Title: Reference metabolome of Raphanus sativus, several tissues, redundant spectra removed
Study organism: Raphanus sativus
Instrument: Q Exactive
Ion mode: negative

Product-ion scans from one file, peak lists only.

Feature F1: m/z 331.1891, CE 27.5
- 59.0138  25
- 249.1860  100
- 250.1893  8
- 331.1895  15

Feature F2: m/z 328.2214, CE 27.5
- 59.0137  2
- 115.0767  2
- 155.1441  3
- 156.1477  4
- 183.1398  5
- 184.1425  5
- 199.1341  5
- 200.1373  7
- 211.1339  2
- 212.1375  5
- 227.1292  4
- 228.1324  9
- 229.1447  51
- 230.1480  100
- 231.1507  5
- 292.2000  3
- 310.2108  15
- 328.2224  10

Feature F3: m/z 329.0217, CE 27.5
- 59.0138  43
- 61.9883  2
- 117.0046  10
- 143.0200  2
- 159.0150  66
- 160.0158  4
- 168.9993  4
- 170.9786  12
- 187.0100  100
- 188.0095  9
- 201.0256  16
- 274.9941  8
- 329.0244  3

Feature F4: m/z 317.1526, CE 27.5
- 59.0139  57
- 61.9885  48
- 71.0139  40
- 90.0305  25
- 134.0369  26
- 135.0452  78
- 139.0032  29
- 166.9986  34
- 181.0144  100
- 201.0168  32
- 273.0913  34
- 302.0407  36

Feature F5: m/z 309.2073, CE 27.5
- 83.0503  16
- 84.0218  8
- 99.0818  6
- 134.0375  7
- 137.0974  29
- 139.1137  6
- 151.0765  14
- 152.0851  8
- 153.0921  6
- 155.1079  31
- 171.1028  30
- 193.0511  7
- 193.1234  15
- 209.1186  15
- 209.1544  15
- 265.2174  6
- 291.1967  61
- 309.2059  100

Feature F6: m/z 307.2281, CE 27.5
- 116.9287  1
- 307.2279  100

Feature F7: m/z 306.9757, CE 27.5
- 61.9883  100
- 164.9640  66
- 165.9649  4
- 206.9745  28
- 306.9755  22

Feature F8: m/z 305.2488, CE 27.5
- 59.0139  1
- 98.2041  2
- 113.0612  1
- 305.2488  100

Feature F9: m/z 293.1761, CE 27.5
- 71.0138  8
- 177.0923  6
- 192.1158  7
- 205.1233  7
- 218.0945  2
- 220.1469  49
- 221.1545  100
- 222.1581  7
- 236.1053  68
- 237.1091  5
- 293.1761  9

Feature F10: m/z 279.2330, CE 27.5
- 70.3516  2
- 105.9358  1
- 162.9657  1
- 279.2329  100

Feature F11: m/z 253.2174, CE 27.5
- 56.2726  8
- 59.0048  7
- 69.7137  44
- 90.5935  8
- 98.2030  21
- 123.4313  7
- 152.4285  6
- 198.3544  7
- 213.4696  7
- 217.3731  7
- 222.3815  7
- 253.2173  100

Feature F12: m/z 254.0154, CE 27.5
- 61.9883  100
- 69.9953  6

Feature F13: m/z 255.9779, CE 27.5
- 79.9574  6
- 95.9524  100
- 96.9602  16
- 255.9778  23

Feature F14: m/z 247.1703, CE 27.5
- 184.0023  1
- 247.1703  100

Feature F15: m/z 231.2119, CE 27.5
- 59.0140  24
- 61.9882  8
- 73.9354  3
- 94.0605  3
- 99.9257  5
- 115.9204  4
- 144.0968  4
- 195.1034  4
- 231.2117  100

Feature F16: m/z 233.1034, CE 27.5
- 74.9906  7
- 93.0014  3
- 134.9940  7
- 149.0096  74
- 150.0089  3
- 159.0845  3
- 161.0640  4
- 217.0721  100
- 218.0732  6
- 233.1034  100

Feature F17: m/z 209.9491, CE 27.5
- 61.9883  100
- 209.9490  32

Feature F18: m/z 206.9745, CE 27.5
- 61.9884  100
- 192.0065  3
- 206.9745  8

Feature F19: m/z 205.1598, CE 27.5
- 189.1288  2
- 205.1598  100

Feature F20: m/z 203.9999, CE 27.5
- 59.0138  6
- 60.0172  2
- 61.9883  100

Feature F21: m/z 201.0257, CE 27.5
- 59.0138  100
- 157.0360  6
- 159.0150  2
- 201.0256  12

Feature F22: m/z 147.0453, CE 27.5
- 57.0345  6
- 59.0137  14
- 61.9882  5
- 71.0138  13
- 84.9929  7
- 85.0296  8
- 101.0246  11
- 107.0665  5
- 119.0497  10
- 143.0853  5
- 147.0452  100

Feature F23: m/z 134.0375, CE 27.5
- 69.2488  7
- 69.2513  23
- 69.2553  22
- 97.5692  5
- 104.5811  5
- 106.0426  13
- 116.0068  13
- 134.0378  100

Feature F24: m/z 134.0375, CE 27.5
- 69.2488  7
- 69.2513  23
- 69.2553  22
- 97.5692  5
- 104.5811  5
- 106.0426  13
- 116.0068  13
- 134.0378  100

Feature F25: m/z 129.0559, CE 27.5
- 51.9643  22
- 69.6173  56
- 69.6214  100
- 71.8733  21
- 75.2025  20
- 82.0000  30
- 86.8259  32
- 129.0556  73

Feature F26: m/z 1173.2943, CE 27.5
- 151.0039  2
- 243.0300  3
- 255.0295  3
- 271.0248  40
- 272.0276  2
- 283.0247  2
- 299.0197  75
- 300.0253  7
- 301.0353  20
- 433.0780  5
- 446.0853  35
- 447.0918  8
- 579.1355  100
- 580.1393  8

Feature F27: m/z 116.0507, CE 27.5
- 73.0295  5
- 99.0082  1
- 99.9259  8
- 116.0507  100

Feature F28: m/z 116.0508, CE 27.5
- 70.1962  1
- 73.0296  9
- 99.9259  14
- 116.0507  100

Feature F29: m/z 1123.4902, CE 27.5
- 78.9591  59
- 96.9697  4
- 152.9959  61
- 171.0065  17
- 227.0325  4
- 245.0432  82
- 253.2174  40
- 481.2574  100
- 482.2602  5
- 1123.4918  23

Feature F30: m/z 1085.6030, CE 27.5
- 78.9591  65
- 96.9697  8
- 150.9804  2
- 152.9959  100
- 171.0063  4
- 431.2202  40
- 432.2237  2

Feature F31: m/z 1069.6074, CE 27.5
- 115.0038  46
- 133.0144  65
- 134.0375  3
- 172.0532  5
- 174.0322  6
- 184.0528  4
- 187.0402  8
- 187.0763  5
- 197.0608  9
- 198.0686  4
- 203.1080  3
- 213.0921  62
- 231.1026  65
- 232.1061  3
- 257.0819  100
- 258.0854  5
- 275.0926  45
- 391.1038  4

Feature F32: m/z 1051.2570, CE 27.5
- 119.0504  18
- 133.0145  4
- 151.0038  7
- 163.0401  22
- 178.9986  3
- 243.0298  8
- 254.0222  3
- 255.0301  3
- 271.0248  55
- 272.0294  3
- 299.0198  26
- 300.0276  50
- 301.0352  37
- 463.0883  58
- 464.0910  4
- 609.1459  12
- 771.1992  100
- 772.2018  12

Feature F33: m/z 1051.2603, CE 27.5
- 119.0504  18
- 133.0145  3
- 151.0039  7
- 163.0402  23
- 178.9988  4
- 226.0274  4
- 243.0299  8
- 254.0223  4
- 255.0292  3
- 271.0248  50
- 299.0199  25
- 300.0276  48
- 301.0354  37
- 463.0885  56
- 464.0911  4
- 609.1460  13
- 771.1995  100
- 772.2029  11

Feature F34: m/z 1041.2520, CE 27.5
- 151.0038  7
- 178.9986  4
- 227.0351  2
- 243.0298  8
- 255.0299  19
- 271.0247  41
- 272.0294  3
- 283.0245  2
- 300.0276  77
- 301.0352  34
- 463.0883  100
- 464.0910  7

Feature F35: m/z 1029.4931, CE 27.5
- 213.0561  2
- 227.0352  4
- 255.0298  22
- 257.0455  2
- 283.0249  56
- 284.0305  5
- 285.0405  83
- 286.0439  4
- 430.0906  13
- 431.0984  30
- 432.1012  2
- 577.1564  100
- 578.1599  10

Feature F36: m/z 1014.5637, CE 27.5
- 85.8954  96
- 119.1507  93
- 188.2337  91
- 203.1598  100
- 482.2636  85
- 745.7263  100

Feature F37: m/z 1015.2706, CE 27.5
- 74.9910  23
- 79.9574  15
- 95.9524  56
- 96.9602  78
- 477.0644  100
- 478.0678  8

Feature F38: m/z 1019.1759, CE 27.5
- 99.9259  20
- 116.9287  100
- 117.9287  4
- 161.0244  2
- 285.0406  2
- 469.1351  3
- 755.1823  3
- 901.2409  2
